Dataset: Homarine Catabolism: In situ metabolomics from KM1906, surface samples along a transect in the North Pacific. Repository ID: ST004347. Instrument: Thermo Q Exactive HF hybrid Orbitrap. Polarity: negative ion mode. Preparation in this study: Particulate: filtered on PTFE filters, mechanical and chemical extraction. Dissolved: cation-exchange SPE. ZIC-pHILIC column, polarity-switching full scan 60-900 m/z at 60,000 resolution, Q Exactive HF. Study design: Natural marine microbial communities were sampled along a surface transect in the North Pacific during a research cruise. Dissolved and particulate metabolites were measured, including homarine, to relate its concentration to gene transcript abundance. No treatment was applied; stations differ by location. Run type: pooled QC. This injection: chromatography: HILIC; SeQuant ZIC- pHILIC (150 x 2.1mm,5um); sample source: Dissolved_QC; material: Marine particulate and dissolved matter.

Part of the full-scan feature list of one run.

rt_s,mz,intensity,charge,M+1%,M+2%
1051,205.035,5.5e4,-,-,-
1051,560.796,5.1e4,-,-,-
1051,347.026,5.0e4,-,-,-
1051,228.871,4.3e4,-,-,-
1052,61.017,1.8e5,-,-,-
1052,270.926,1.7e5,-,-,-
1052,138.940,1.1e5,-,-,-
1052,456.821,8.7e4,-,-,-
1052,439.876,4.9e4,-,-,-
1052,388.820,4.7e4,-,-,-
1052,270.889,4.4e4,-,-,-
1053,342.866,1.6e5,-,-,-
1053,294.994,9.2e4,-,-,-
1053,434.839,6.8e4,-,-,-
1053,566.719,5.9e4,-,-,-
1053,490.783,4.6e4,-,-,-
1054,98.955,1.1e5,-,-,-
1054,271.865,9.2e4,-,-,-
1054,400.826,7.6e4,-,-,-
1054,616.789,5.4e4,-,-,-
1054,93.017,5.3e4,-,-,-
1055,136.948,1.9e5,-,-,-
1055,61.017,9.5e4,-,-,-
1055,212.236,4.9e4,-,-,-
1055,478.791,2.4e5,-,-,-
1055,420.843,2.3e5,-,-,-
1055,252.915,1.6e5,-,-,-
1055,544.737,1.1e5,-,-,-
1055,174.937,8.2e4,-,-,-
1055,212.971,7.7e4,-,-,-
1055,211.912,6.3e4,-,-,-
1055,498.821,5.6e4,-,-,-
1056,500.773,1.4e5,-,-,-
1056,419.847,7.5e4,-,-,-
1056,215.010,5.0e4,-,-,-
1057,90.009,1.6e5,-,-,-
1057,522.755,1.0e5,-,-,-
1057,227.279,6.7e4,-,-,-
1057,172.970,6.2e4,-,-,-
1057,143.915,4.4e4,-,-,-
